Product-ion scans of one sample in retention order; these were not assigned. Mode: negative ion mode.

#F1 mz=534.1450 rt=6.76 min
{"mz": [61.9891, 80.9194, 96.9715, 204.0292, 220.0242, 224.0657, 242.0600, 282.0276, 290.0346, 330.1040, 331.0443, 335.0785, 433.0457, 516.1238],
 "intensity": [999, 333, 333, 333, 666, 333, 666, 333, 333, 666, 666, 333, 333, 666]}

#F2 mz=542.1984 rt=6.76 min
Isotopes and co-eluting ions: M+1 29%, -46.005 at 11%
{"mz": [72.9939, 80.9118, 113.0199, 133.0069, 171.0449, 175.0211, 193.0329, 207.0574, 259.0523, 321.0770, 331.0315, 335.0991, 339.1010, 482.1331],
 "intensity": [666, 333, 333, 333, 333, 333, 666, 666, 333, 999, 333, 666, 999, 999]}

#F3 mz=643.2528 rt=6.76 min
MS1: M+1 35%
{"mz": [133.0150, 141.0285, 142.0501, 147.0255, 312.1652, 375.0969, 482.1516, 539.1675, 542.1869, 582.9346, 583.1924, 599.1832, 625.1901, 625.2955],
 "intensity": [250, 214, 214, 214, 250, 250, 250, 749, 250, 250, 500, 999, 250, 250]}

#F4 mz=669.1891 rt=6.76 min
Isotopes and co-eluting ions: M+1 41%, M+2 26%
{"mz": [61.9869, 99.0444, 101.0220, 122.9752, 136.0057, 146.0439, 149.0465, 154.0303, 165.0407, 503.1045, 527.0132, 625.2006, 633.1529, 643.2424],
 "intensity": [285, 285, 285, 285, 285, 285, 285, 285, 333, 666, 333, 333, 333, 999]}

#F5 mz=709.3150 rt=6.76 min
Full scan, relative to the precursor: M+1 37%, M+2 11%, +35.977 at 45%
{"mz": [83.0161, 87.0118, 88.9839, 98.0567, 100.0329, 142.0501, 170.0428, 202.0708, 303.1219, 393.1442, 603.2354, 608.2401, 669.1494, 691.2899],
 "intensity": [66, 132, 33, 33, 33, 694, 243, 999, 99, 531, 66, 66, 99, 99]}

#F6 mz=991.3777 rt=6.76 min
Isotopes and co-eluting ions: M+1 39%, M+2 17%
{"mz": [40.9564, 87.0079, 121.9938, 124.9812, 202.0688, 393.1526, 463.1583, 603.2457, 621.1943, 691.2455, 709.1166, 709.2850, 717.1927, 988.2756],
 "intensity": [171, 171, 171, 171, 999, 799, 400, 200, 400, 200, 200, 999, 200, 200]}

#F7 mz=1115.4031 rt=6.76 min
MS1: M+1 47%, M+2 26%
{"mz": [42.9994, 157.0201, 227.0945, 271.1302, 421.0117, 483.1859, 496.1030, 583.0771, 591.1744, 704.1519, 797.1365, 814.2728, 817.1666, 991.3218],
 "intensity": [285, 285, 285, 285, 285, 285, 285, 285, 285, 285, 285, 285, 285, 999]}

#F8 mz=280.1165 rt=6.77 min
{"mz": [59.0140, 61.9869, 66.0328, 76.9740, 83.0186, 84.0462, 89.0184, 90.0303, 102.0586, 113.0228, 118.0526, 120.0105, 244.0823, 262.0921],
 "intensity": [999, 500, 428, 428, 428, 500, 428, 428, 500, 500, 500, 500, 500, 500]}

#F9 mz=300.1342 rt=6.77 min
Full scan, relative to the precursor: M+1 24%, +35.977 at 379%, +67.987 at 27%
{"mz": [41.9972, 59.0161, 61.9913, 71.0191, 79.9577, 96.9646, 97.0684, 100.0343, 102.0543, 124.0137, 128.0365, 199.0636, 224.0341, 256.1248],
 "intensity": [500, 428, 500, 500, 999, 500, 500, 428, 999, 999, 500, 500, 500, 500]}

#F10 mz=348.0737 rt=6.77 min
{"mz": [61.9935, 67.0197, 71.0215, 73.0311, 87.0131, 101.0248, 110.0251, 111.0179, 115.0020, 124.0090, 129.0211, 132.0249, 156.0022, 210.9887],
 "intensity": [333, 285, 333, 666, 333, 999, 333, 333, 666, 999, 666, 333, 333, 333]}

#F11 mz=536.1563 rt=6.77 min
{"mz": [61.9891, 72.9951, 78.9231, 100.0385, 102.9464, 110.0649, 116.0351, 162.0020, 171.0099, 234.0551, 473.2658, 474.1590, 506.1794, 518.1244],
 "intensity": [999, 428, 428, 428, 428, 428, 428, 500, 500, 999, 500, 500, 500, 999]}

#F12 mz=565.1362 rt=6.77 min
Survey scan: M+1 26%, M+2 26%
{"mz": [96.9632, 112.9571, 243.0208, 261.0920, 306.0379, 309.1780, 313.1219, 339.0854, 375.1187, 444.9615, 477.1779, 485.1401, 503.1329, 521.2126],
 "intensity": [333, 666, 333, 333, 333, 333, 333, 333, 333, 333, 333, 999, 333, 333]}

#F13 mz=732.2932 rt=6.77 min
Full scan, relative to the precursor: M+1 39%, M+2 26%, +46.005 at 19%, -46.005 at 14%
{"mz": [82.9674, 88.9892, 96.9605, 112.0464, 313.1517, 390.1490, 467.1682, 536.2022, 565.0905, 608.1881, 611.9368, 626.1990, 696.2610, 714.2527],
 "intensity": [428, 428, 428, 428, 500, 500, 999, 999, 999, 500, 500, 500, 500, 999]}

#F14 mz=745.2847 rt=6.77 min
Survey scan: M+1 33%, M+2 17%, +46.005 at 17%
{"mz": [85.0255, 106.9819, 141.0069, 175.0211, 369.1330, 501.2308, 542.1934, 545.1785, 633.1459, 665.2798, 727.1854, 735.1958, 735.3368, 742.8440],
 "intensity": [285, 285, 285, 666, 333, 333, 333, 999, 333, 333, 333, 333, 333, 333]}

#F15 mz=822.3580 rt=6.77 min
{"mz": [61.9913, 124.0169, 157.0993, 229.0789, 379.0674, 512.2076, 592.2375, 613.2167, 708.2375, 745.0518, 745.2437, 778.3309, 804.3023, 819.7316],
 "intensity": [999, 171, 171, 200, 200, 599, 599, 200, 200, 200, 999, 200, 200, 200]}

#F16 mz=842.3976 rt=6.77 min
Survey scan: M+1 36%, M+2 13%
{"mz": [114.0215, 153.0725, 175.0341, 194.0710, 254.1158, 271.1348, 297.1571, 310.9968, 367.0247, 374.0144, 475.2030, 592.2034, 621.2538, 822.3248],
 "intensity": [428, 428, 428, 428, 999, 428, 428, 428, 428, 428, 500, 500, 999, 999]}

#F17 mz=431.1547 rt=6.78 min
{"mz": [59.0161, 61.9924, 80.9168, 124.0090, 154.9945, 184.0816, 195.0158, 236.0220, 280.1357, 298.1438, 315.1318, 351.2410, 369.2571, 387.1513],
 "intensity": [500, 999, 500, 500, 500, 500, 500, 500, 500, 500, 500, 999, 999, 999]}

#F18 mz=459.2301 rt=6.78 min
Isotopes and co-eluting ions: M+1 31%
{"mz": [59.0118, 61.9935, 101.0206, 128.0380, 170.0501, 227.0881, 295.1497, 312.1428, 330.1703, 357.1201, 397.1920, 424.1721, 441.1899, 442.1852],
 "intensity": [333, 333, 666, 666, 333, 333, 333, 333, 333, 333, 333, 999, 999, 666]}

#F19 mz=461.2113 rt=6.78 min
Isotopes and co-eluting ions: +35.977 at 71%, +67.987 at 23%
{"mz": [59.0161, 112.9914, 129.0210, 133.0133, 145.0639, 154.0425, 157.0148, 166.0170, 175.0266, 203.0127, 204.0292, 215.0683, 233.0757, 298.1389],
 "intensity": [999, 250, 500, 500, 500, 250, 250, 250, 250, 250, 250, 250, 999, 250]}

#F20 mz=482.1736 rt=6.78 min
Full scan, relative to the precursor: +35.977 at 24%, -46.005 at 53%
{"mz": [71.0085, 87.0092, 101.0291, 110.9838, 114.9990, 126.0218, 139.0379, 142.0567, 143.0517, 154.0494, 170.0391, 244.0624, 256.0797, 370.2326],
 "intensity": [250, 250, 250, 250, 250, 250, 250, 250, 250, 250, 500, 500, 500, 999]}

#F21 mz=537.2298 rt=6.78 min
{"mz": [124.0074, 146.0473, 175.0824, 197.0384, 240.0766, 273.1261, 279.0289, 299.1249, 307.0146, 317.1357, 330.1193, 357.1042, 361.1255, 370.2137],
 "intensity": [333, 666, 333, 333, 333, 333, 333, 333, 333, 666, 333, 333, 999, 333]}

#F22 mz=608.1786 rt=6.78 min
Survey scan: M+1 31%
{"mz": [59.0139, 61.9913, 110.9883, 175.0284, 232.0962, 334.1248, 387.1568, 415.1098, 416.1641, 419.1855, 428.0389, 548.2277, 573.1397, 590.2453],
 "intensity": [250, 250, 250, 250, 999, 250, 214, 214, 214, 214, 214, 250, 250, 250]}

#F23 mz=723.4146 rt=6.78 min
{"mz": [73.0311, 161.0429, 179.0636, 312.1651, 321.1147, 341.1172, 375.1267, 383.1220, 503.1391, 570.1594, 608.0944, 679.3409, 705.1440, 705.2485],
 "intensity": [286, 333, 666, 286, 286, 666, 333, 999, 333, 333, 333, 333, 333, 333]}

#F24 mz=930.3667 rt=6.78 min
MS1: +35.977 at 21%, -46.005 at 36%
{"mz": [113.0243, 191.0542, 198.0477, 268.0935, 314.1272, 341.1198, 349.0400, 353.0712, 679.3555, 723.1965, 723.3817, 886.2958, 912.3099, 927.3935],
 "intensity": [285, 285, 285, 285, 285, 285, 285, 285, 333, 333, 999, 333, 333, 333]}

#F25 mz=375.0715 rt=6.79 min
{"mz": [59.0118, 61.9924, 87.0105, 111.0105, 113.0273, 115.0005, 116.9285, 124.0106, 126.0013, 136.9810, 157.0113, 195.0590, 210.9929, 269.0402],
 "intensity": [999, 666, 999, 333, 666, 333, 333, 333, 333, 333, 333, 333, 333, 666]}

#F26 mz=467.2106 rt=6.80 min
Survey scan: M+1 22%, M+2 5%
{"mz": [55.0184, 58.0324, 59.0161, 83.0110, 89.0277, 115.0035, 142.0484, 163.0644, 193.0349, 197.0503, 202.0728, 205.0724, 231.0463, 265.0970],
 "intensity": [82, 41, 41, 130, 41, 41, 999, 62, 41, 41, 62, 41, 41, 41]}

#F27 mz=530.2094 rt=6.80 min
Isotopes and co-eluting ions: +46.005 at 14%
{"mz": [61.9880, 83.0199, 100.0399, 111.0194, 142.0518, 163.0609, 202.0688, 349.1005, 355.2240, 357.1123, 368.0296, 396.1398, 467.1804, 530.2056],
 "intensity": [398, 28, 83, 28, 200, 28, 83, 28, 28, 28, 28, 28, 999, 110]}

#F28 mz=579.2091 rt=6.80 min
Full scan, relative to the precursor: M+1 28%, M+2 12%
{"mz": [61.9924, 110.9839, 142.0518, 202.0788, 299.0983, 319.0833, 323.0392, 324.0351, 466.3000, 467.1895, 473.9602, 486.2273, 488.4175, 519.1358],
 "intensity": [43, 50, 100, 50, 43, 43, 43, 43, 43, 999, 50, 43, 43, 50]}

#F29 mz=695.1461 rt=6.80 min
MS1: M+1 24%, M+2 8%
{"mz": [211.0010, 243.0186, 323.0240, 389.0673, 402.9967, 467.1956, 469.0716, 503.1677, 549.0574, 579.1543, 615.1602, 641.0773, 651.2689, 677.1379],
 "intensity": [271, 28, 999, 28, 28, 28, 213, 24, 326, 28, 28, 56, 28, 28]}

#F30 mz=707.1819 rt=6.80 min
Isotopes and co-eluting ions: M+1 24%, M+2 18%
{"mz": [110.9853, 144.0637, 146.0440, 154.9981, 170.0410, 323.0392, 531.2286, 549.0113, 587.1291, 595.1688, 651.1434, 667.1371, 695.0640, 695.1936],
 "intensity": [500, 428, 428, 428, 428, 999, 500, 500, 500, 500, 500, 500, 500, 500]}

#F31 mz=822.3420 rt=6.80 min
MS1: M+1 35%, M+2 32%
{"mz": [61.9891, 121.0272, 257.1469, 353.0713, 512.1981, 592.2274, 613.2377, 663.1648, 702.9257, 707.1422, 707.2506, 707.4412, 762.1223, 804.3024],
 "intensity": [999, 171, 171, 200, 400, 400, 400, 200, 200, 400, 200, 200, 200, 200]}

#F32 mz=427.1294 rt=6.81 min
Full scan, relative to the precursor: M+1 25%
{"mz": [70.0302, 71.0168, 72.9951, 85.0268, 87.0105, 89.0237, 99.0081, 102.0600, 103.0434, 113.0288, 115.0050, 115.9807, 131.0402, 177.0366],
 "intensity": [856, 856, 999, 999, 856, 999, 999, 856, 856, 999, 856, 856, 999, 999]}

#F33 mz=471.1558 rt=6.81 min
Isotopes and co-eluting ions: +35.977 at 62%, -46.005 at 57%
{"mz": [61.9924, 72.9927, 87.0092, 96.9577, 101.0206, 113.0228, 114.0576, 128.0397, 141.0169, 175.0285, 288.0372, 356.1967, 357.0857, 427.1847],
 "intensity": [333, 666, 333, 333, 333, 333, 666, 333, 333, 999, 333, 333, 333, 666]}

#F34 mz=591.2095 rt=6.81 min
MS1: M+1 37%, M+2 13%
{"mz": [61.9880, 122.9768, 135.0307, 141.0169, 145.0538, 153.0656, 160.0582, 175.0248, 179.0580, 529.2416, 531.0180, 551.6321, 553.3762, 573.2341],
 "intensity": [73, 146, 999, 62, 62, 62, 62, 62, 62, 73, 73, 146, 73, 73]}

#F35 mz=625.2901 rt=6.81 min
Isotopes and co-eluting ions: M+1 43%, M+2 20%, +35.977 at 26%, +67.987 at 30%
{"mz": [96.9632, 128.0349, 135.0258, 185.0629, 218.0152, 229.0427, 268.0430, 467.1895, 478.1853, 545.1392, 581.2224, 582.2223, 591.1779, 607.2493],
 "intensity": [171, 400, 200, 200, 200, 200, 171, 400, 200, 200, 200, 200, 200, 999]}

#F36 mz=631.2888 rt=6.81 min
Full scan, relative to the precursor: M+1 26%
{"mz": [166.0823, 168.0385, 467.1743, 485.1866, 507.2106, 516.2228, 551.2162, 569.2137, 583.2332, 587.2312, 595.2304, 601.2386, 613.2342, 625.2182],
 "intensity": [81, 41, 230, 81, 81, 81, 203, 81, 81, 81, 81, 81, 999, 81]}

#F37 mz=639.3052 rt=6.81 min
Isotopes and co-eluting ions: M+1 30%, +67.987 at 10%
{"mz": [339.1242, 360.0688, 449.1571, 467.1803, 485.1804, 510.1868, 551.2361, 579.0629, 587.2448, 595.2441, 599.6477, 613.2620, 621.2609, 631.2625],
 "intensity": [168, 144, 168, 168, 144, 168, 168, 168, 168, 336, 168, 504, 504, 999]}

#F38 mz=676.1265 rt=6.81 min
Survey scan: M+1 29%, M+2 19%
{"mz": [72.9903, 156.0355, 175.0229, 176.0712, 218.0152, 227.1072, 274.1095, 281.1056, 408.0140, 561.9680, 616.1539, 633.1246, 639.2922, 658.2413],
 "intensity": [285, 285, 285, 285, 285, 285, 285, 285, 333, 333, 333, 333, 999, 333]}

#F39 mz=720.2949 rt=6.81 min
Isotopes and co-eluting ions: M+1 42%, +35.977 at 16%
{"mz": [216.0443, 234.0701, 257.0657, 295.1209, 337.0984, 353.0686, 379.1303, 439.1233, 457.1714, 462.1699, 488.1628, 587.1971, 676.0851, 676.2568],
 "intensity": [333, 999, 333, 333, 333, 333, 333, 333, 666, 999, 333, 666, 666, 999]}

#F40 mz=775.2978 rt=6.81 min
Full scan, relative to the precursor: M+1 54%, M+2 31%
{"mz": [81.0382, 290.0705, 307.0320, 462.1668, 543.1821, 655.1586, 663.2805, 695.1935, 695.3047, 715.0191, 720.2632, 720.3801, 731.1927, 757.2534],
 "intensity": [214, 250, 750, 250, 250, 250, 250, 250, 250, 500, 999, 250, 250, 250]}

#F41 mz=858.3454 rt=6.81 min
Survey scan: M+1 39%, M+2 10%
{"mz": [175.0285, 207.0493, 410.1400, 447.1609, 474.0641, 586.1624, 668.2627, 775.2524],
 "intensity": [400, 400, 600, 600, 400, 999, 400, 400]}

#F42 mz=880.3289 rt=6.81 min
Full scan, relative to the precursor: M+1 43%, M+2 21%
{"mz": [113.0258, 174.0074, 280.0111, 309.0940, 353.0660, 568.1447, 586.1522, 668.2445, 782.3036, 836.1525, 857.8119, 858.3058, 859.3190, 862.2504],
 "intensity": [29, 29, 29, 29, 34, 34, 34, 34, 34, 34, 34, 999, 68, 34]}

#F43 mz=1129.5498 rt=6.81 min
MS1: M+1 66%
{"mz": [81.1053, 87.9543, 112.9810, 235.0494, 331.0418, 336.0258, 493.2681, 547.2050, 609.1970, 612.3158, 880.2776, 1009.3315, 1048.3519, 1125.9327],
 "intensity": [285, 285, 285, 285, 285, 285, 285, 285, 285, 285, 333, 999, 666, 333]}

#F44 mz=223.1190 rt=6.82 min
{"mz": [43.0003, 59.0161, 61.9725, 62.9655, 68.0255, 73.0311, 78.9593, 80.9649, 88.9866, 90.9715, 94.0300, 96.9536, 110.9898, 206.9968],
 "intensity": [122, 122, 122, 122, 122, 122, 999, 122, 122, 285, 285, 143, 143, 143]}

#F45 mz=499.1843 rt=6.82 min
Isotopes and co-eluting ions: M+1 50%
{"mz": [59.0150, 78.9593, 85.0359, 96.9577, 98.9634, 128.0508, 157.0166, 174.9375, 307.0271, 325.1871, 393.1611, 401.1482, 439.3001, 481.0292],
 "intensity": [999, 500, 428, 999, 428, 428, 500, 500, 500, 500, 500, 500, 500, 500]}

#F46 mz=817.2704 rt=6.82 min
{"mz": [98.9536, 215.0643, 259.0954, 301.9487, 321.0822, 336.8508, 338.8449, 401.0807, 421.3349, 438.1404, 439.1705, 465.1294, 473.0214, 719.1739],
 "intensity": [856, 856, 856, 856, 856, 856, 856, 856, 856, 856, 856, 856, 856, 999]}

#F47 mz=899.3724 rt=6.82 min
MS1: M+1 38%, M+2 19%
{"mz": [216.0567, 216.9024, 243.9616, 316.8656, 395.0246, 504.1801, 522.1949, 555.3285, 593.1752, 667.9214, 695.2085, 801.3798, 817.2432, 839.1951],
 "intensity": [857, 999, 857, 857, 857, 999, 857, 857, 857, 857, 857, 999, 999, 999]}

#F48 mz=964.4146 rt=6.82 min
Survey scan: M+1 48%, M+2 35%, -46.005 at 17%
{"mz": [194.9315, 195.0787, 235.7696, 239.9657, 275.0853, 350.1437, 446.1601, 564.1724, 610.2278, 610.7139, 614.6934, 866.2953, 899.1657, 899.3301],
 "intensity": [285, 285, 285, 285, 285, 285, 285, 285, 285, 285, 285, 333, 333, 999]}

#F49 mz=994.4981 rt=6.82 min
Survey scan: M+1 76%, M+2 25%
{"mz": [145.0116, 181.0644, 194.9335, 216.9065, 352.0317, 428.1060, 545.1656, 553.7599, 569.0161, 897.0599, 934.3184, 938.9288, 964.3410, 977.3237],
 "intensity": [285, 285, 666, 285, 285, 285, 285, 285, 285, 666, 333, 333, 333, 999]}

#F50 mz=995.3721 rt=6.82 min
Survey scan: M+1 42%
{"mz": [96.9633, 194.9295, 449.0262, 450.7848, 452.0179, 537.0781, 545.1558, 576.9649, 581.3649, 897.3209, 934.3227, 935.2851, 977.3149, 978.2816],
 "intensity": [115, 115, 115, 115, 115, 115, 115, 115, 115, 134, 134, 134, 999, 134]}

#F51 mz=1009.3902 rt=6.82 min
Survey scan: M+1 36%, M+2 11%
{"mz": [463.1524, 545.1656, 717.2305],
 "intensity": [799, 799, 999]}

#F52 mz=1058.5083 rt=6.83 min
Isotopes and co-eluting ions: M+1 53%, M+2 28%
{"mz": [463.1433, 1006.2000, 1009.3273],
 "intensity": [23, 23, 999]}

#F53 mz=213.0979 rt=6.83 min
{"mz": [41.9999, 59.0151, 66.0352, 76.9679, 78.9644, 79.9603, 81.0345, 94.9781, 96.9619, 98.0206, 100.0864, 109.0383, 112.0108, 156.9304],
 "intensity": [500, 428, 428, 999, 428, 428, 500, 500, 500, 500, 428, 428, 428, 500]}

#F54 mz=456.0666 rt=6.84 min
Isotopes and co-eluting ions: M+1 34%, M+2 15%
{"mz": [73.0263, 74.0265, 79.9565, 96.9633, 98.9508, 123.0096, 124.0091, 166.0154, 173.0024, 196.0692, 208.0374, 225.0893, 282.0373, 412.2006],
 "intensity": [105, 123, 105, 245, 123, 123, 999, 245, 123, 123, 123, 123, 123, 123]}

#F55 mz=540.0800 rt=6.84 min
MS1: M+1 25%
{"mz": [96.9592, 124.0091, 128.0366, 140.0125, 166.0136, 272.9476, 328.0470, 343.9837, 346.0615, 407.9972, 426.0268, 442.0733, 515.0967, 522.0346],
 "intensity": [999, 285, 285, 285, 285, 666, 666, 666, 333, 666, 666, 333, 333, 333]}

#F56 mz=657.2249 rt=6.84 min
{"mz": [96.9633, 98.9564, 159.0926, 189.0396, 193.0350, 194.9237, 209.1557, 272.0730, 413.1683, 425.0933, 533.2130, 577.2183, 613.2102, 639.2784],
 "intensity": [500, 428, 428, 428, 428, 428, 428, 500, 500, 500, 500, 999, 999, 500]}

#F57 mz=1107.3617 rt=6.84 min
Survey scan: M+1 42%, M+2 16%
{"mz": [96.9647, 577.2217, 657.1965, 657.3442, 717.1668, 1007.4623, 1008.6536, 1009.3365, 1009.9706, 1010.3279, 1013.7256, 1014.0120, 1100.0078, 1103.8470],
 "intensity": [26, 26, 105, 26, 26, 26, 26, 999, 53, 26, 26, 26, 53, 26]}

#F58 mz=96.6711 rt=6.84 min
{"mz": [79.9590],
 "intensity": [999]}

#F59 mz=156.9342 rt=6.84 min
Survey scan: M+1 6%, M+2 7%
{"mz": [78.9594, 79.9577, 96.9619],
 "intensity": [54, 999, 300]}

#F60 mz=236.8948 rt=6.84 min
{"mz": [57.0326, 59.0151, 59.9700, 75.9590, 76.9679, 80.9144, 81.0345, 94.9768, 96.9592, 98.9536, 156.9251, 157.9566, 158.9579, 218.8565],
 "intensity": [50, 43, 43, 43, 101, 43, 43, 50, 101, 43, 999, 50, 50, 50]}

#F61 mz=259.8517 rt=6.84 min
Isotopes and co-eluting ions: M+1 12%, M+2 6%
{"mz": [96.9661, 99.9304, 115.9157, 127.0526, 145.0675, 156.9286, 170.9733, 179.8846],
 "intensity": [26, 53, 53, 23, 23, 23, 23, 999]}

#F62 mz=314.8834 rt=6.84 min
{"mz": [96.9605, 136.9432, 216.8962, 254.8513, 254.9904, 255.2373],
 "intensity": [999, 23, 309, 23, 23, 66]}

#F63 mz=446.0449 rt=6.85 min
{"mz": [79.9590, 96.9578, 98.9550, 99.8840, 112.0003, 118.9936, 124.0091, 146.0508, 174.9319, 193.0408, 202.9529, 208.0435, 226.0645, 348.0695],
 "intensity": [48, 999, 170, 48, 48, 48, 48, 48, 57, 48, 48, 48, 48, 57]}

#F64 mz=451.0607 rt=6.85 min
{"mz": [59.0162, 79.9577, 96.9592, 115.0036, 154.0443, 195.0454, 216.9149, 232.8700, 234.0660, 276.0535, 314.8627, 330.8400, 352.8233, 353.0741],
 "intensity": [40, 46, 999, 93, 46, 139, 186, 416, 46, 46, 139, 818, 93, 186]}

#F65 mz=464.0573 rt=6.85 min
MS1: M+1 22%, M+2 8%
{"mz": [57.0369, 72.9903, 79.9552, 87.0080, 88.0281, 96.9605, 97.9552, 99.0082, 101.0235, 111.0076, 145.0133, 175.0212, 321.0546, 366.0832],
 "intensity": [32, 32, 32, 74, 37, 999, 32, 37, 149, 32, 262, 330, 37, 37]}

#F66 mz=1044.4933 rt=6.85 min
{"mz": [146.0389, 240.0920, 296.8739, 378.2063, 422.2355, 448.1721, 557.5663, 571.5836, 574.2476, 576.1249, 706.6755, 915.4119, 946.8216, 1040.9580],
 "intensity": [500, 428, 428, 428, 428, 428, 428, 428, 428, 428, 999, 500, 999, 500]}

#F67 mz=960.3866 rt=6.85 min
{"mz": [78.9581, 96.9605, 98.9690, 134.0413, 152.0710, 192.9880, 194.9275, 346.0587, 430.1175, 627.1841, 862.2010, 862.3414, 862.5766, 901.2570],
 "intensity": [999, 999, 285, 333, 285, 285, 285, 333, 999, 999, 333, 333, 333, 333]}

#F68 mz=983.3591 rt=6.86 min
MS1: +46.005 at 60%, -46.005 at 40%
{"mz": [96.9577, 194.9177, 216.9127, 234.8836, 336.8456, 516.7243, 787.7807, 885.1711, 885.2883, 885.4639, 885.7900, 886.1331, 960.3084, 965.2270],
 "intensity": [428, 428, 500, 428, 500, 500, 500, 500, 999, 999, 500, 500, 500, 500]}

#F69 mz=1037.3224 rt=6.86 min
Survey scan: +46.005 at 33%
{"mz": [96.9633, 194.9217, 196.9162, 216.9106, 292.8800, 592.7131, 841.7861, 849.2969, 939.1527, 939.3422, 939.7040, 939.9108, 983.3560, 997.3530],
 "intensity": [666, 999, 285, 285, 285, 666, 333, 333, 666, 666, 333, 666, 333, 666]}

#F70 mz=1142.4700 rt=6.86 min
{"mz": [96.9591, 194.9236, 491.9208, 576.7421, 592.7234, 595.0556, 596.7057, 623.0311, 623.7995, 1037.2520, 1044.4290, 1044.8241, 1044.9331, 1045.4238],
 "intensity": [113, 56, 48, 48, 48, 48, 48, 48, 48, 113, 999, 56, 56, 56]}

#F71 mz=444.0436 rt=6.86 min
{"mz": [79.9577, 96.9605, 346.0561],
 "intensity": [58, 999, 52]}

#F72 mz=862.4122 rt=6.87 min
{"mz": [96.9619, 98.9536, 113.0214, 154.0530, 157.0659, 194.9275, 200.0562, 216.0443, 273.0659, 301.1068, 318.1301, 529.2223, 575.2008, 803.2825],
 "intensity": [154, 154, 81, 81, 81, 154, 154, 154, 235, 309, 389, 235, 154, 999]}

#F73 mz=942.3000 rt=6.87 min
{"mz": [569.1970, 844.2833, 862.3248],
 "intensity": [37, 999, 37]}

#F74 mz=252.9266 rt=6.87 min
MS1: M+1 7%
{"mz": [43.0003, 78.9669, 79.9552, 80.9700, 85.0295, 96.9619, 97.9580, 109.0412, 111.0091, 118.9706, 138.0275, 154.9527, 156.9269, 234.9052],
 "intensity": [45, 45, 52, 52, 45, 999, 45, 45, 45, 45, 105, 52, 105, 157]}

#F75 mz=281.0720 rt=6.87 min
{"mz": [41.9981, 58.0293, 74.0035, 96.9605, 99.0557, 109.0354, 113.0319, 123.0548, 124.0028, 128.0397, 131.0258, 137.0649, 141.0687, 143.0535],
 "intensity": [999, 53, 53, 159, 106, 53, 53, 53, 53, 159, 53, 106, 53, 53]}

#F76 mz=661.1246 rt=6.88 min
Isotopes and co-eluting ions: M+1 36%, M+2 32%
{"mz": [96.9605, 179.0619, 224.0658, 258.0560, 272.0939, 288.0660, 290.0156, 304.0574, 306.0750, 338.0565, 545.1100, 563.1216, 617.1279],
 "intensity": [202, 25, 51, 63, 51, 25, 25, 155, 247, 51, 25, 999, 25]}

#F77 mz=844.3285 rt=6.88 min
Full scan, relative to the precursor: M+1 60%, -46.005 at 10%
{"mz": [87.0119, 175.0249, 292.1062, 304.0623, 306.0652, 405.1183, 491.1546, 545.1264, 551.1803, 563.1183, 569.1873, 680.1952, 780.9447, 841.6765],
 "intensity": [175, 87, 437, 87, 87, 87, 87, 87, 262, 437, 999, 262, 175, 262]}

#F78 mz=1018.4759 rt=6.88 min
{"mz": [194.9237, 472.1479, 563.1250, 569.1839, 844.3082, 918.3012, 920.3422, 920.5809, 920.9008, 921.0414, 958.2675, 1000.2759, 1015.2609, 1016.8108],
 "intensity": [333, 285, 333, 333, 999, 333, 666, 333, 333, 333, 333, 333, 333, 333]}

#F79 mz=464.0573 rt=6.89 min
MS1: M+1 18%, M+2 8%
{"mz": [73.0275, 87.0093, 96.9605, 101.0221, 115.0036, 145.0133, 175.0230, 321.0445],
 "intensity": [32, 55, 999, 245, 26, 376, 425, 95]}

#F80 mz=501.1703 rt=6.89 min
{"mz": [96.9578, 101.0249, 145.0133, 159.0341, 161.0412, 175.0286, 179.0393, 243.0144, 261.0513, 263.0851, 321.0470, 339.0960, 439.3179, 441.1283],
 "intensity": [999, 400, 599, 200, 400, 400, 200, 200, 200, 200, 200, 400, 400, 599]}

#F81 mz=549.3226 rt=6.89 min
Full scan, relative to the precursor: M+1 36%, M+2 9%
{"mz": [96.9592],
 "intensity": [999]}

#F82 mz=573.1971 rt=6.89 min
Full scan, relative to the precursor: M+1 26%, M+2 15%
{"mz": [79.9590, 89.0198, 96.9592, 113.0259, 161.0501, 175.0230, 243.0560, 251.0829, 332.0527, 367.0410, 409.0993, 427.1065, 440.1991, 495.1429],
 "intensity": [77, 77, 999, 77, 77, 154, 154, 77, 77, 77, 77, 77, 77, 154]}

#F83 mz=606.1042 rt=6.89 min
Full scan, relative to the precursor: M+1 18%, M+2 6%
{"mz": [78.9594, 158.9260, 272.9569, 282.0373, 300.0446, 323.0241, 362.0049, 384.9813, 402.9913],
 "intensity": [65, 38, 100, 300, 115, 146, 344, 999, 246]}

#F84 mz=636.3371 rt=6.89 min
{"mz": [246.1440, 272.1611, 282.0396, 300.0446, 362.0049, 384.9868, 402.9884, 606.0763],
 "intensity": [53, 25, 34, 25, 39, 101, 31, 999]}

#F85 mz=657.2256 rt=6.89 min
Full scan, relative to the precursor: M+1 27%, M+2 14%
{"mz": [96.9592, 193.0369, 202.1209, 246.1329, 272.0753, 365.0729, 425.0962, 463.1616, 495.1554, 526.1171, 533.2130, 559.1104, 577.2217, 655.1194],
 "intensity": [401, 134, 134, 134, 134, 134, 134, 134, 134, 134, 830, 134, 999, 267]}

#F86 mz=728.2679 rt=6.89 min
{"mz": [96.9633, 533.2065, 564.1660, 577.2048, 604.2579, 606.1005, 608.0845, 613.1859, 630.2218, 648.2602, 657.1821, 666.3065, 668.0125, 683.1341],
 "intensity": [77, 153, 77, 77, 77, 153, 230, 77, 77, 307, 999, 77, 77, 230]}

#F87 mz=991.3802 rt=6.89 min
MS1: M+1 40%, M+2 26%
{"mz": [85.0295, 456.8052, 527.1652, 606.0763, 608.0672, 621.1736, 648.2817, 681.1851, 683.1047, 710.3151, 728.2132, 728.3422, 893.2888, 951.3154],
 "intensity": [214, 214, 500, 999, 250, 999, 500, 214, 250, 214, 749, 250, 500, 250]}

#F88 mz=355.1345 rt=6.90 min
{"mz": [59.0172, 69.0411, 79.9590, 83.0558, 85.0411, 87.0184, 96.9619, 99.0123, 101.0164, 110.9839, 113.0229, 121.0241, 124.0090, 257.1559],
 "intensity": [27, 23, 80, 23, 23, 23, 999, 23, 27, 27, 23, 23, 23, 27]}

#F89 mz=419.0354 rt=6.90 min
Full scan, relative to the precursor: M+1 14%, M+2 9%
{"mz": [61.9891, 79.9565, 96.9563, 101.0178, 115.0066, 124.0122, 141.0186, 174.9244, 195.0021, 235.0452, 247.0243, 253.0462, 279.0361, 356.2233],
 "intensity": [113, 113, 999, 113, 113, 113, 113, 113, 113, 226, 113, 113, 113, 226]}

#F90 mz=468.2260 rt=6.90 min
{"mz": [79.9590, 96.9619, 154.0669, 171.0026, 209.0886, 230.0648, 248.0724, 290.0921, 356.1914, 360.0956, 362.1198, 375.0643, 376.0474, 385.0776],
 "intensity": [46, 999, 91, 91, 46, 91, 91, 91, 46, 46, 46, 91, 46, 91]}

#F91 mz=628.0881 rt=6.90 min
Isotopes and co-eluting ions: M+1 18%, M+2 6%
{"mz": [362.0021, 384.9894, 401.9987, 402.9939, 424.9656, 585.0470, 606.0725],
 "intensity": [28, 67, 31, 37, 22, 50, 999]}

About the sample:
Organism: Haliotis discus hannai
Instrument: ABI Sciex 5600 TripleTOF
Material: hepatopancreas
Treatment: 31 °C acute heat for 3 hours
Acclimation: 30 °C for 62 days
Method: negative ion mode, HILIC
Sample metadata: heat exposure: group H exposure to 31°C for 3hours; chromatography: HILIC; Acquity UPLC BEH Amide (100 x 2.1mm, 1.7µm)
Project: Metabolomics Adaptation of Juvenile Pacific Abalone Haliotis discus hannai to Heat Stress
